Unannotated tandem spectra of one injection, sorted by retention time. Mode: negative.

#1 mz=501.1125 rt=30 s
>20%: 96.9605, 241.0008. 5-20%: 474.3242, 499.1093. <5%: 59.0161, 60.9929, 79.9564, 163.0411, 180.9831, 243.0076, 259.0818, 301.0847, 421.1386, 457.3036.

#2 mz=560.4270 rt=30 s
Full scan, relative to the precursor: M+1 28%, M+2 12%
>20%: 241.0051, 242.0075, 304.1577, 501.0892. 5-20%: 91.0532, 96.9605, 119.9767, 124.0059, 146.9812, 243.0076, 255.2237, 332.2010, 369.1681, 401.3170, 421.1300, 429.2697, 443.0191, 461.3606.

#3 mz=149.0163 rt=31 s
>20%: 48.9949, 65.0147, 74.9919. 5-20%: 41.9998, 46.9991, 48.0016, 59.0160, 59.9699, 60.9786, 61.9890, 65.9962, 74.0251, 76.9690, 79.9601, 80.9648, 94.0271, 99.0080, 106.9788.

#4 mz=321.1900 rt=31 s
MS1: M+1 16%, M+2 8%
>20%: 80.9661, 234.0592. 5-20%: 71.0131, 96.9604. <5%: 61.9879, 63.9606, 79.9551, 99.0080, 122.9751, 134.9799, 233.0455, 241.0682, 303.0262.

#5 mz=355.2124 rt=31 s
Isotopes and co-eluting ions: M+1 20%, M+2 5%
>20%: 183.0115, 199.0059.

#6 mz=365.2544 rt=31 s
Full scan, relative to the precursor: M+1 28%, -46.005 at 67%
>20%: 355.1972. 5-20%: 96.9576, 147.0066. <5%: 59.0150, 79.9589, 80.9686, 91.0585, 94.9807, 99.0108, 163.0391, 169.9987, 183.0248, 199.0039, 257.1669, 269.2497, 285.1583, 291.1914, 337.1780.

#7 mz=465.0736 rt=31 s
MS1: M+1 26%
>20%: 241.0027. 5-20%: 96.9604. <5%: 223.0401, 385.0883.

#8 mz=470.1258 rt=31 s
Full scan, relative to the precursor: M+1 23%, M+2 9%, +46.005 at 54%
>20%: 96.9604, 215.0846, 241.0049, 281.2491, 337.1110, 370.3189, 465.0591. 5-20%: 61.9868, 98.9521, 119.9750, 123.9886, 156.0424, 197.0679, 242.9965, 243.9942, 307.1006, 319.1181, 369.3082.

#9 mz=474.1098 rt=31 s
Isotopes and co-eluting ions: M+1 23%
>20%: 96.9576, 241.0027. 5-20%: 274.0883. <5%: 61.9857, 79.9601, 136.0433, 138.9732, 141.0117, 198.9881, 210.9885, 218.0253, 222.9897, 242.0029, 243.0009, 256.0099, 286.0727, 396.2345, 470.1005.

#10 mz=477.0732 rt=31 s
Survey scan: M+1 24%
>20%: 241.0027. 5-20%: 61.9879, 79.9589, 96.9604, 149.0584, 235.0406, 243.0030, 397.1078, 435.3557, 474.0760, 474.2412. <5%: 59.0150, 112.9436, 168.9815, 225.0004, 240.2419, 243.9942, 263.1805.

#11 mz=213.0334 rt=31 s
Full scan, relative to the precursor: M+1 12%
>20%: 149.0620, 155.9882. 5-20%: 79.9565, 83.0558, 92.0280, 93.0351, 96.9660, 105.0473, 108.0266, 120.0244. <5%: 42.0008, 80.9662, 183.0706.

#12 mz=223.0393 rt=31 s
>20%: 59.0172, 74.9884, 79.9602, 80.9636, 127.9936, 149.0088, 150.9898, 206.9988. 5-20%: 59.9689, 92.0280, 94.9712, 96.9619, 116.9088, 119.0350, 124.0059, 143.0165, 155.9917, 166.0660.

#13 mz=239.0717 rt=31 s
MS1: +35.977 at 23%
>20%: 74.9896, 223.0299. 5-20%: 91.0211, 149.0122, 206.9927. <5%: 59.9689, 96.9591.

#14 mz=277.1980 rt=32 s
>20%: 79.9590. 5-20%: 80.9674, 96.9591, 223.0257. <5%: 74.9884, 78.9181, 81.9568, 82.9623, 91.0559, 164.0115, 196.9675, 197.0720, 236.9839, 248.9718.

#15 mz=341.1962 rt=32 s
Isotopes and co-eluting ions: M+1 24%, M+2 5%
>20%: 79.9590, 183.0098, 199.0081, 200.0185. 5-20%: 277.1847, 323.1655.

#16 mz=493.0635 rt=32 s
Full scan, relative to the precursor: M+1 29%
>20%: 341.1770. 5-20%: 205.0140, 240.9986, 259.0230. <5%: 59.0172, 60.9929, 61.9924, 96.9577, 165.0245, 183.0212, 202.9968, 233.0114, 242.0098, 242.9967, 247.0244, 251.0249, 465.0475, 475.0255.

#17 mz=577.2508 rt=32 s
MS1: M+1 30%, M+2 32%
>20%: 497.2589, 516.2166, 533.2289. 5-20%: 59.0172, 61.9924, 241.0008, 394.1592, 405.1436, 436.2451, 447.1402, 449.1959, 454.2406, 477.1903, 493.0810, 493.2901, 505.2504, 515.2017, 534.2192.

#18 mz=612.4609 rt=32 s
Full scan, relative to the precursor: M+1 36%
>20%: 358.2020, 497.2651, 577.2249. 5-20%: 61.9869, 79.9577, 112.9870, 206.0920, 240.9965, 241.9945, 253.2206, 275.1762, 283.2610, 295.1258, 355.1313, 356.1649, 384.2205, 516.2261, 594.3326.

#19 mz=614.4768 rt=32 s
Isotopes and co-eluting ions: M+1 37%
>20%: 612.4341, 612.5350. 5-20%: 79.9602, 195.1081, 240.9921, 242.0098, 255.2328, 282.0796, 358.2020, 360.2183, 418.2741, 529.0381, 532.3531, 542.1216, 554.2229, 570.2201, 571.1802, 582.2089.

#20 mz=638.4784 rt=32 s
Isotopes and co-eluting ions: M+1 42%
>20%: 614.4460. 5-20%: 59.0129, 61.9880, 159.0287, 228.2077, 240.9921, 325.1998, 358.2180, 360.2343, 382.2068, 400.2649, 477.1658, 516.1879, 534.2322, 556.2362, 578.1334, 611.3357, 613.4083.

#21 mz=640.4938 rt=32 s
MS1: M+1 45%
>20%: 61.9880, 638.4399. 5-20%: 59.0129, 241.0008, 358.2100, 412.2232, 463.2068, 558.2432, 578.2078, 580.1931, 580.3826, 593.1854, 595.2134, 596.3213, 598.2171, 604.1644, 608.3304, 622.3964.

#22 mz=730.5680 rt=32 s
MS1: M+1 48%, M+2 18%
>20%: 640.4584. 5-20%: 79.9590, 474.2754, 728.2319.

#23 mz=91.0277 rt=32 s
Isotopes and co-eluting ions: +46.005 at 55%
>20%: 40.0219, 50.0024, 59.9700. 5-20%: 41.9990, 45.0025, 59.0161, 65.0193, 74.9957, 89.0131.

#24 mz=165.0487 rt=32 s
>20%: 74.9896, 91.0224, 149.0071. 5-20%: 59.9667, 61.9902, 73.0119, 77.0381, 79.9577, 106.0435, 121.0628, 132.9761. <5%: 65.9963, 80.9169, 85.0307, 93.0351, 116.9239, 118.9690, 120.0229.

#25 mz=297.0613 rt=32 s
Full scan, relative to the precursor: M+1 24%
>20%: 79.9565, 96.9591, 149.0105, 173.0726, 183.0098, 264.9917. 5-20%: 57.0326, 59.0150, 70.9967, 81.0345, 83.0545, 91.0533, 113.0274, 161.0376, 179.0712, 184.0206, 221.1555, 281.0185.

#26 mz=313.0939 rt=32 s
>20%: 74.9896, 91.0224. <5%: 59.9656.

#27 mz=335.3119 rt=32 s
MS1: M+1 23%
>20%: 91.0211, 293.1398.

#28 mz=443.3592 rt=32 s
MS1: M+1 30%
>20%: 59.0140. 5-20%: 335.2921.

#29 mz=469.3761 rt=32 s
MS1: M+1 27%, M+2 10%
>20%: 59.0140.

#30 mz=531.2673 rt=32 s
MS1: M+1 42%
>20%: 472.2240, 487.2473. <5%: 59.0129, 240.9986.

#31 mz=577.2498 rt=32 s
>20%: 472.2240, 487.2505. 5-20%: 240.9986, 497.2557, 505.1840, 531.3193, 533.2192. <5%: 59.0172, 61.9891, 199.1727, 248.0813, 253.0999, 416.1729, 436.2392, 447.1313, 449.1899, 517.1749, 534.2322.

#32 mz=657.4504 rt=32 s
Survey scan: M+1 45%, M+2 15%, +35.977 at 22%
>20%: 59.0150, 597.3925. <5%: 83.0520, 195.1042, 248.1388, 401.2833, 443.2884, 461.3033, 579.3877, 639.3954.

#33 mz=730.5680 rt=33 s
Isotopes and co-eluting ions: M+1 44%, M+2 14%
>20%: 597.3890, 657.4160. 5-20%: 59.0161, 401.2890, 474.2937. <5%: 639.3919.

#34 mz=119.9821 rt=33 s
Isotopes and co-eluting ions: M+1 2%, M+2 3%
>20%: 79.9590.

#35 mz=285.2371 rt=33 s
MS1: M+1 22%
>20%: 59.0151, 79.9577, 201.0195, 213.0206, 257.0095. 5-20%: 83.0481, 135.0814, 173.0227, 174.1039. <5%: 61.9891, 81.0319, 109.0676, 139.0811, 159.0784, 185.0267, 189.1651, 200.1219, 238.9653.

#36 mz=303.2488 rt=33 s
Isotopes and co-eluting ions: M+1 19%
>20%: 59.0140. 5-20%: 205.1932, 231.2151, 259.2425, 285.2180. <5%: 61.9902, 79.9565, 80.9649, 83.0507, 257.0117, 276.1655.

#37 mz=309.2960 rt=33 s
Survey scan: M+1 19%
>20%: 80.9636, 153.9815, 291.2637, 303.2296.

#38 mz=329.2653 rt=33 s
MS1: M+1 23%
>20%: 309.2794. 5-20%: 59.0129, 255.2283, 285.2536. <5%: 80.9662, 121.1061, 191.1126, 195.1376, 209.1516, 231.2066, 245.1505, 311.2349, 327.2304.

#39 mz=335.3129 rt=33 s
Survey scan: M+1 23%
>20%: 59.0140, 61.9924, 79.9590, 80.9636, 91.0546, 96.9619, 255.2373, 275.1926, 285.2631, 293.1398, 311.2374, 329.2392.

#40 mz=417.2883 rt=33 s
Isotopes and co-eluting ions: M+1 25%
>20%: 59.0129, 343.2256. 5-20%: 61.9869, 191.1456, 299.2345, 325.2150, 335.2870. <5%: 60.0168, 121.1030, 149.0946, 175.1457, 205.1610, 245.1923, 390.2713.

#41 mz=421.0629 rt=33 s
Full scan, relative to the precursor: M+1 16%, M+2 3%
>20%: 44.9988, 135.0291, 163.0034, 177.0179, 205.0141, 229.0109, 231.0336, 241.0161, 247.0266, 257.0095, 259.0230, 275.0177, 285.0021, 303.2296, 343.2204, 375.0344. 5-20%: 287.0222, 361.0215.

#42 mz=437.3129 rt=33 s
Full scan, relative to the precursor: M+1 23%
>20%: 59.0140.

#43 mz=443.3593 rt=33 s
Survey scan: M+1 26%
>20%: 59.0140.

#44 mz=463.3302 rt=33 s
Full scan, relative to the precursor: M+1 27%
>20%: 59.0140.

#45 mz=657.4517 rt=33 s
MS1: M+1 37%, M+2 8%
>20%: 59.0140, 597.3925. <5%: 83.0481, 171.1037, 195.1042, 207.1404, 281.2424, 401.2749, 443.2914, 461.2913, 539.3603, 579.3945, 639.4062.

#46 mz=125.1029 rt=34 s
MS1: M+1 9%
>20%: 61.9891. 5-20%: 45.9931, 65.0170, 69.0342, 79.9540, 81.9555. <5%: 80.9561, 96.9647.

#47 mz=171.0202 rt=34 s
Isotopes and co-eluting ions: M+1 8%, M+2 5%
>20%: 79.9577, 107.0502.

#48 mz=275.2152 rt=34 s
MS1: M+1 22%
>20%: 79.9565, 80.9649, 119.9752, 248.1300. 5-20%: 149.9831. <5%: 59.0161, 61.9891, 107.0473, 153.9780, 171.0082, 231.2152.

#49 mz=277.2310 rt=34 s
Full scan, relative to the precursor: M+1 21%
>20%: 59.0140, 61.9891, 79.9565, 96.9577, 119.9767, 121.9737, 232.0579, 248.1300. 5-20%: 80.9700, 81.9555, 82.9611, 98.9592, 113.0617, 127.0763, 149.9848, 248.9785, 250.1352, 275.1972.

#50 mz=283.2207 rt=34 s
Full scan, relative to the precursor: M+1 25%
>20%: 61.9891, 79.9565, 80.9700, 83.0520, 96.9688, 109.0661, 119.0488, 121.0659, 127.0763, 135.1173, 153.9833, 159.0819, 171.0063, 174.1076, 188.0381, 200.1219, 277.2175, 281.1929.

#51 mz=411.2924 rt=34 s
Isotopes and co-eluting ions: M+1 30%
>20%: 59.0151.

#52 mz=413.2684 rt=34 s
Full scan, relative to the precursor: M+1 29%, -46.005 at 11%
>20%: 59.0140. 5-20%: 61.9891.

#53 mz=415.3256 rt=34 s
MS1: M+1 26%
>20%: 59.0140. <5%: 61.9880.

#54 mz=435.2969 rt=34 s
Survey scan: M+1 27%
>20%: 59.0140.

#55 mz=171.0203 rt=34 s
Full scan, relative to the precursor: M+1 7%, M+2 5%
>20%: 79.9590, 107.0517.

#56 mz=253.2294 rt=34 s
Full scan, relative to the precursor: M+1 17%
>20%: 79.9565, 96.9619, 107.0473, 124.0091, 171.0119, 226.1088. 5-20%: 61.9913, 79.0156, 80.9687, 85.0048, 97.0657, 113.0229, 119.0242, 137.0123, 162.9963, 173.0209, 181.0437, 225.9883.

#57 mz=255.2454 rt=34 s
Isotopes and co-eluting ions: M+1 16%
>20%: 59.0151. 5-20%: 42.0008, 79.9590, 80.9649, 110.9794, 227.0247, 237.2198. <5%: 57.0369, 61.9869, 71.0168, 96.9577, 108.0237, 115.0006, 117.0410, 131.0370, 147.0511, 175.0211, 211.0439.

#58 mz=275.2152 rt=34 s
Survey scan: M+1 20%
>20%: 59.0140, 80.9649, 119.9767, 248.1344. 5-20%: 61.9891, 79.9577, 83.0494, 89.9637, 149.9813, 153.9833, 255.2305. <5%: 42.0008, 71.0144, 167.0236, 177.1676, 203.1791, 231.2152, 257.1898.

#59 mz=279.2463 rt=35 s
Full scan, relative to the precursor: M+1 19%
>20%: 61.9902, 75.0054, 78.9269, 79.9565, 80.9662, 83.0545, 96.9619, 119.9767, 126.0061, 153.0152, 171.0266, 199.0399, 232.0557, 235.0603, 259.2085, 261.2261, 277.2128. 5-20%: 45.0006.

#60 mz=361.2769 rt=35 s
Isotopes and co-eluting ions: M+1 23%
>20%: 59.0140.

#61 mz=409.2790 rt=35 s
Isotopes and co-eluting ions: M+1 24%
>20%: 59.0140.

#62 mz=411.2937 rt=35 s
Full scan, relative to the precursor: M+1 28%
>20%: 59.0151.

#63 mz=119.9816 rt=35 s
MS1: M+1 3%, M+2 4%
>20%: 79.9591.

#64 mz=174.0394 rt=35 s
>20%: 46.9964, 61.9870, 79.9578, 99.0082. <5%: 71.0157, 92.0510, 114.9359, 137.9400, 174.0373.

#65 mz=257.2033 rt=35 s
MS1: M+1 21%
>20%: 59.0140, 79.9565, 96.9606, 159.0271, 172.0169, 227.2028, 229.0217. 5-20%: 61.0073, 61.9903, 73.0348, 80.9700, 101.0010, 109.0648, 109.9206, 110.9810, 114.9826, 119.9799, 135.9453.

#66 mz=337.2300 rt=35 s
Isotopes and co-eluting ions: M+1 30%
>20%: 59.0129, 61.9903, 79.9565, 80.9662, 83.0469, 91.0520, 94.9796, 96.9606, 99.0446, 110.9736, 113.0050, 119.9737, 137.0617, 148.0156, 225.0094, 265.0492, 277.2247, 319.2318.

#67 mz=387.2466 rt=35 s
>20%: 59.0140. 5-20%: 190.9943. <5%: 61.9903, 75.0104, 79.9540, 119.9783, 193.0116, 269.1834, 295.2347, 315.0349, 327.1290, 357.0224, 367.0063, 369.0093.

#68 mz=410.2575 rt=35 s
>20%: 59.0140, 61.9892, 79.9591, 80.9650, 106.9834, 124.0076.

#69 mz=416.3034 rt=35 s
>20%: 410.2345. 5-20%: 59.0140, 61.9903.

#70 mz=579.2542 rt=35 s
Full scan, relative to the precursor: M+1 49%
>20%: 416.2823. 5-20%: 153.9799, 535.2303, 561.2061. <5%: 59.0151, 119.9783, 175.0268, 231.1149, 240.9967, 265.1133, 283.1075, 285.1209, 321.1227, 363.1692, 463.2193, 491.2576, 517.2297, 562.2352.

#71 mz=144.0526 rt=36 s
>20%: 61.9903, 115.0413, 116.0519, 126.0377, 142.0335. 5-20%: 41.0059, 57.9790, 65.9987, 114.0367, 117.0365. <5%: 111.9870.

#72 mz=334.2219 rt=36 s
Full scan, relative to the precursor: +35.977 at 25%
>20%: 59.0140, 61.9870, 79.9565, 80.9650, 106.9820, 124.0076, 254.9479. 5-20%: 41.9999, 60.0168, 85.0256, 94.9864, 149.0364, 168.0624, 199.0936, 227.2028, 241.1167, 268.2182, 307.1579.

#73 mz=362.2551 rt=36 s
>20%: 59.0129, 60.0179, 79.9553, 80.9650, 124.0060.

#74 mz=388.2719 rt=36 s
>20%: 362.2351. 5-20%: 79.9565, 106.9820. <5%: 59.0162, 124.0092.

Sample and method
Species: Haliotis discus hannai
Acquired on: ABI Sciex 5600 TripleTOF
Acclimation: 30 °C for 62 days
Material: hepatopancreas
Treatment: 31 °C acute heat for 3 hours
Method: negative ion mode, HILIC
Sample: heat exposure: group H exposure to 31°C for 3hours; chromatography: HILIC; Acquity UPLC BEH Amide (100 x 2.1mm, 1.7µm)
Study: Metabolomics Adaptation of Juvenile Pacific Abalone Haliotis discus hannai to Heat Stress
